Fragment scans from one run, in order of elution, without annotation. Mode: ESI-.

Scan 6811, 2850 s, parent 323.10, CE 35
305.06:418 292.97:55 279.18:80 277.14:163 275.15:58 263.09:41 261.20:38 235.02:88 233.05:781 221.09:227 202.98:108 179.00:189 167.12:32 160.99:999 142.90:237 130.92:43 125.05:40 119.03:59 112.87:270 100.96:201 96.93:35

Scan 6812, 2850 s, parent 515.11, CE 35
353.18:999

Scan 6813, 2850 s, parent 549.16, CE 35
531.28:178 513.12:32 505.25:135 503.21:999 487.17:47 469.56:57 459.37:77 457.30:42 453.21:49 429.45:59 421.64:31 387.28:68 369.12:128

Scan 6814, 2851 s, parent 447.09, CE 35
301.07:999 300.01:260 285.14:131

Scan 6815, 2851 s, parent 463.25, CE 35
445.26:100 417.19:81 363.17:36 301.15:999 285.21:43 283.23:188 265.20:65 262.99:41 219.26:33

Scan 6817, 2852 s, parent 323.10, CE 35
305.07:511 279.06:69 277.06:158 275.09:82 263.08:45 251.07:32 245.14:38 235.14:56 233.05:759 221.14:212 215.08:48 203.05:129 178.96:161 167.04:37 160.93:999 159.05:53 142.95:261 131.03:73 125.02:51 118.99:80 112.93:389 100.84:192

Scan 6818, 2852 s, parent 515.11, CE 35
353.12:999

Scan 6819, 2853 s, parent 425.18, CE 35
408.27:95 407.25:582 395.08:230 381.97:108 381.11:999 379.68:104 379.07:693 377.25:234 365.12:813 363.13:190 350.97:113 343.13:103 337.25:124 335.17:869 329.23:132 327.26:122 319.16:94 317.10:298 305.17:495 291.38:120 287.22:360 286.21:104 273.08:148 263.07:705 253.18:113 245.20:172 219.00:807 201.04:363

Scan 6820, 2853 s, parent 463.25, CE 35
445.30:105 419.32:34 417.32:108 363.36:31 317.24:30 301.21:999 285.34:101 283.20:148 265.30:61 219.23:39 183.14:58

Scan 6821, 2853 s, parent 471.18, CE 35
458.30:137 455.17:331 454.06:534 452.08:107 445.27:272 428.66:141 427.96:203 426.15:999 425.24:223 423.35:356 412.34:119 410.53:143 395.95:174 366.32:340 337.36:117 336.14:256 318.21:764 317.47:266 313.10:138 298.17:159 288.13:336 273.55:147 263.90:117 262.97:415 230.10:111 179.89:111 178.97:164 162.14:144

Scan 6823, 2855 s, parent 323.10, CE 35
305.10:320 293.00:34 279.12:69 277.16:174 275.10:57 235.21:127 233.11:821 221.12:208 215.06:48 203.10:151 197.02:36 179.08:170 178.34:30 166.99:58 160.94:999 155.05:38 142.94:268 124.98:61 118.89:36 112.95:313 100.87:197

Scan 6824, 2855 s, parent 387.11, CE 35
369.28:198 368.33:38 351.26:61 343.15:103 342.16:99 341.19:999 328.08:34 327.04:109 323.00:43 313.32:39 300.91:41 299.32:55 296.93:47 285.16:46 262.93:39 225.14:156

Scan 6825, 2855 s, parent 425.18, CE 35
408.33:229 407.03:841 403.60:88 389.54:148 381.26:265 380.41:247 379.15:587 365.37:355 364.62:153 363.23:220 351.29:103 335.28:676 331.24:99 329.26:76 317.24:154 305.03:132 303.94:86 297.21:78 287.21:285 285.31:129 277.54:97 263.16:584 261.03:93 246.23:77 245.07:77 227.31:92 219.08:999 161.15:156

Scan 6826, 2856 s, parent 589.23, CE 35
543.04:34 409.28:999

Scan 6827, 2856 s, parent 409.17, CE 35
409.21:136 391.13:999 382.61:39 381.33:124 379.32:417 374.15:70 373.29:329 367.00:39 365.28:211 364.23:144 363.23:148 361.29:468 355.35:84 351.51:36 347.25:43 343.18:114 337.34:30 331.19:81 327.24:46 321.32:31 319.10:123 312.86:46 301.14:131 243.06:30 219.07:36 211.03:35

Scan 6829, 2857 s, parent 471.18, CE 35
453.27:125 439.29:43 435.18:54 427.15:88 425.17:999 424.31:71 423.13:102 411.20:44 410.11:79 406.89:102 381.26:55 365.05:114 347.05:52 335.09:423 317.03:523 305.12:44 287.21:178 263.10:416 245.17:71 219.16:74 179.08:41

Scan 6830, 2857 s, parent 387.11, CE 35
376.97:39 369.12:339 358.96:42 345.16:30 343.25:109 341.08:999 327.15:99 315.25:123 299.09:49 291.04:75 287.29:31 285.13:79 225.17:161 223.18:37 161.04:30

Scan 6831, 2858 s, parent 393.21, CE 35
375.24:614 357.22:48 349.09:31 347.19:31 231.15:999 229.25:33 213.14:142

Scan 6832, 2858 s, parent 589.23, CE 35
409.32:999

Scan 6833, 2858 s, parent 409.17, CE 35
400.99:36 393.08:33 391.90:58 391.17:999 389.96:60 381.21:113 380.17:68 379.35:245 374.46:45 373.22:292 365.27:258 364.21:320 363.12:349 361.22:321 347.48:41 343.31:42 331.02:63 321.23:81 319.05:81 314.48:39 313.12:113 310.91:57 301.07:45 291.25:38 289.31:54 272.97:34 247.12:68 185.87:36

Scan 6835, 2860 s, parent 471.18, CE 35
453.21:247 441.45:59 435.12:40 427.14:251 426.10:86 425.08:999 411.41:41 407.28:46 401.00:45 381.10:136 379.32:35 365.06:90 356.60:43 352.69:48 335.10:377 317.12:760 307.02:125 305.15:53 299.06:35 292.59:33 291.24:39 287.18:274 273.32:70 263.00:227 245.08:84 219.24:123 200.98:52 178.93:69

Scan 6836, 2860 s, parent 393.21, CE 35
375.32:654 349.03:53 347.19:54 231.13:999 228.99:33 213.30:194

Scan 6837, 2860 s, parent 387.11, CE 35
370.21:42 369.10:196 368.27:97 358.66:36 357.19:45 343.27:86 342.05:44 341.19:999 329.33:37 327.27:73 325.18:50 307.05:31 262.89:41 225.15:230 178.98:42 160.97:41

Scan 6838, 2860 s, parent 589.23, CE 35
571.34:60 545.18:52 409.25:999

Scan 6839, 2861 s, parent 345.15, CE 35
327.11:999 317.18:58 309.29:190 300.94:230 299.00:177 286.99:42 285.09:288 283.20:66 282.29:39 281.21:51 272.98:55 267.28:42 265.17:43 256.98:68 255.21:452 229.26:208 223.02:43 211.03:137 201.13:119 200.20:36 199.09:55 190.95:106 183.02:223 165.03:84 161.06:178 142.95:266 112.89:352 101.01:38

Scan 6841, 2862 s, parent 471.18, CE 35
453.29:365 452.68:49 427.35:240 426.67:85 424.97:999 423.00:36 415.06:78 411.16:57 399.42:48 382.23:39 365.29:37 364.65:138 352.85:54 351.25:35 335.13:477 329.33:39 319.22:54 317.14:645 309.20:134 307.17:56 287.20:150 279.10:82 273.10:55 265.05:61 263.05:277 222.94:42 219.28:89 195.20:72

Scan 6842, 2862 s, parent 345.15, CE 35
327.24:999 326.62:78 325.28:62 315.27:55 309.14:456 301.03:146 299.09:214 291.29:33 285.15:505 283.16:76 281.05:56 267.21:34 265.31:41 257.08:73 255.10:581 229.30:214 211.15:122 201.17:48 198.91:39 191.12:42 183.08:301 165.04:89 160.98:323 159.03:38 155.02:32 143.02:557 113.00:335 100.94:59

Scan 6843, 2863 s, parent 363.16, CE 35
347.10:34 345.12:528 343.04:50 321.51:31 319.13:82 317.18:62 316.54:60 303.20:145 291.42:33 273.10:160 243.12:91 201.10:999 197.21:41 187.15:34 185.16:363 183.05:44 177.07:31 164.88:80 159.06:161 139.04:68 128.97:346

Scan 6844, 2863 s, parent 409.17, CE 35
409.49:153 391.36:999 390.48:169 389.22:327 379.32:503 373.35:705 365.24:447 364.28:879 363.26:895 361.38:630 356.26:173 349.24:329 341.09:221 338.30:184 329.47:288 327.42:277 319.12:162 318.34:234 315.21:182 313.14:371 310.90:393 301.76:184 293.28:229 288.96:180 261.42:214 247.12:235 203.37:152 185.82:209

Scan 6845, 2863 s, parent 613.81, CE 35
596.13:999 595.29:262 583.14:198 571.45:517 570.33:201 569.59:599 568.01:175 567.29:579 565.44:208 552.91:176 541.53:197 540.92:637 528.02:184 523.32:190 510.23:306 494.28:311 493.18:258 489.91:321 454.41:237 451.26:824 433.48:207 432.46:351 429.08:236 415.38:290 408.49:984 407.80:490 332.32:257 281.33:202

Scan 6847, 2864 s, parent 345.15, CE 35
327.28:718 326.48:97 317.22:47 315.21:59 309.16:412 301.23:114 299.03:248 297.30:34 285.16:999 283.08:52 272.08:37 269.20:34 265.24:44 257.27:46 255.19:473 248.98:34 244.96:44 229.21:385 211.20:54 201.10:62 183.05:325 165.02:69 161.03:439 159.07:45 143.02:367 125.07:34 112.99:470 101.02:83

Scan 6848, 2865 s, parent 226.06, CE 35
208.11:434 185.22:33 182.21:56 181.03:40 179.95:999 179.11:280 168.90:34

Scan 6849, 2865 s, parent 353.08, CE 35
335.20:52 309.24:66 307.13:190 191.00:999 178.96:380 173.02:97 135.07:33

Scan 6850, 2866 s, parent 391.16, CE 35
373.35:423 372.67:448 361.48:87 360.51:345 355.16:155 347.39:705 346.75:538 345.15:999 344.16:159 343.11:567 341.99:173 339.51:124 331.13:182 329.24:160 303.22:286 300.64:100 299.23:266 294.58:145 273.20:165 271.17:103 255.05:183 228.98:561 218.03:85 205.10:205 194.90:82 183.00:663 161.06:381 129.96:134

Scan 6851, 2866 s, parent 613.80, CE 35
614.02:120 598.44:158 595.28:347 586.46:126 583.97:113 572.20:144 571.32:173 570.34:565 569.43:135 553.15:197 534.13:128 530.93:175 524.60:129 523.99:140 505.17:147 494.41:168 493.28:124 491.21:132 478.43:120 467.66:159 451.47:376 449.63:180 433.29:433 415.92:157 408.34:999 343.22:144 340.24:160 269.40:160

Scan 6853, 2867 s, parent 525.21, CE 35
507.24:530 506.58:330 503.59:728 493.32:999 489.10:639 481.45:450 478.96:694 477.27:209 465.31:150 462.45:158 449.12:106 435.41:318 405.41:95 389.22:179 368.83:103 365.47:111 363.09:268 352.11:214 341.41:135 333.29:297 327.30:689 321.16:228 313.67:136 305.31:107 290.99:91 289.27:95 265.18:163 255.49:104

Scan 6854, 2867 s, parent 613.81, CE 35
595.33:432 592.25:129 584.04:184 571.12:196 570.17:208 569.28:195 568.30:85 554.41:132 553.05:183 540.06:97 535.31:154 514.93:100 510.21:271 503.40:262 494.49:115 493.18:163 480.28:179 468.15:235 452.15:505 451.47:354 450.27:144 449.40:128 433.74:135 408.22:999 403.30:109 400.15:114 369.32:95 282.16:97

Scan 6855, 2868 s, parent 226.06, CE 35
208.21:196 207.53:36 182.15:78 180.02:999 179.06:121 155.01:31

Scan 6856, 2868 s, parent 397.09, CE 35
365.07:40 353.41:62 351.00:999 323.14:765 300.97:299 291.27:62 262.61:113 259.22:203 155.04:70

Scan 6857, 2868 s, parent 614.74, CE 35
597.41:436 596.18:371 588.15:89 581.94:193 570.99:137 570.25:192 569.12:161 566.86:73 552.19:79 518.30:154 516.23:180 511.31:66 510.07:329 508.56:64 495.35:97 494.09:102 480.77:249 480.03:118 478.32:67 471.51:62 452.20:886 450.53:97 446.93:154 434.39:230 409.18:125 408.24:999 377.19:72 358.25:70

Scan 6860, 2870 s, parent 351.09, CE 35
333.25:62 332.41:31 323.27:61 307.10:66 305.08:999 142.95:40

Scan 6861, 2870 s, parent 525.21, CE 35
516.41:432 507.28:235 505.53:189 502.76:196 497.30:112 495.01:184 493.19:720 492.37:370 489.46:196 481.19:361 479.27:162 462.88:263 461.32:231 449.25:640 435.31:256 431.24:181 429.12:524 420.22:309 407.43:180 389.43:168 377.53:101 363.14:999 357.23:447 355.15:105 345.20:118 327.08:849 319.30:141 283.17:145

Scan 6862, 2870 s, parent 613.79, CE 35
596.38:261 595.38:266 584.30:71 571.25:85 570.60:266 569.74:300 568.88:264 553.19:239 541.28:76 537.19:82 533.56:64 517.42:270 515.32:122 511.40:199 480.23:188 475.13:61 467.46:181 452.33:224 451.35:142 450.44:109 438.49:111 435.21:66 433.64:79 408.16:999 341.53:99 312.16:86 285.06:61 213.23:84

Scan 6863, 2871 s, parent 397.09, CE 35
379.31:110 369.16:50 361.44:60 353.18:94 351.07:594 323.17:999 301.20:48 259.07:73

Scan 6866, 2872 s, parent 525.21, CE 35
508.47:55 507.24:335 504.97:168 498.61:80 495.64:193 493.94:52 493.17:999 489.40:209 481.47:142 480.34:77 479.08:252 467.43:62 449.43:96 434.81:52 429.32:112 404.33:107 392.26:81 389.18:102 363.37:239 357.50:107 351.31:52 345.28:164 327.48:216 317.14:66 307.23:87 301.41:125 285.29:150 265.23:81

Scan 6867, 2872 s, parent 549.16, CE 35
531.19:68 530.40:42 518.58:33 513.46:30 505.15:98 503.33:999 493.15:46 489.27:98 477.31:42 459.30:294 453.36:50 429.23:54 424.33:40 399.28:39 387.31:60 325.25:34 173.07:54

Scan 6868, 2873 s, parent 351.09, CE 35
333.14:79 323.17:80 306.98:53 305.06:999 289.17:53 287.05:32 275.02:32 245.10:46 178.92:39

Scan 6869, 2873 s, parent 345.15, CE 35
328.15:189 327.18:266 316.26:45 310.21:293 309.49:53 302.24:53 286.12:999 285.02:330 256.10:52 229.19:56 211.08:33 184.09:48 183.07:31 161.98:110 160.92:222 142.91:88 112.96:94 100.99:49

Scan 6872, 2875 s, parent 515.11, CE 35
353.10:999 335.15:52 317.20:37 299.10:66 202.91:58 179.02:54

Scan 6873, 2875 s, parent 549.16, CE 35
531.29:254 529.63:40 527.85:42 505.45:58 504.42:58 503.35:999 501.50:67 489.36:208 488.63:74 487.46:53 459.32:706 458.67:115 453.32:73 429.26:296 399.59:45 387.00:174 373.49:72 369.26:70 353.16:64 351.39:43 292.98:39 275.06:36 263.03:184 241.34:74 225.20:45 173.12:76 169.12:39 161.10:52

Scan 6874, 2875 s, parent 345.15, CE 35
328.25:92 327.17:95 310.18:165 309.29:51 286.21:999 285.09:220 183.16:38 162.03:104 161.04:229 144.15:30 142.91:72 112.87:57

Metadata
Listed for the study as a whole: food metagenome, blank sample
Acquired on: LTQ-FT (Thermo Fisher Scientific)
Sample: organism: food metagenome; food: Honey
Title: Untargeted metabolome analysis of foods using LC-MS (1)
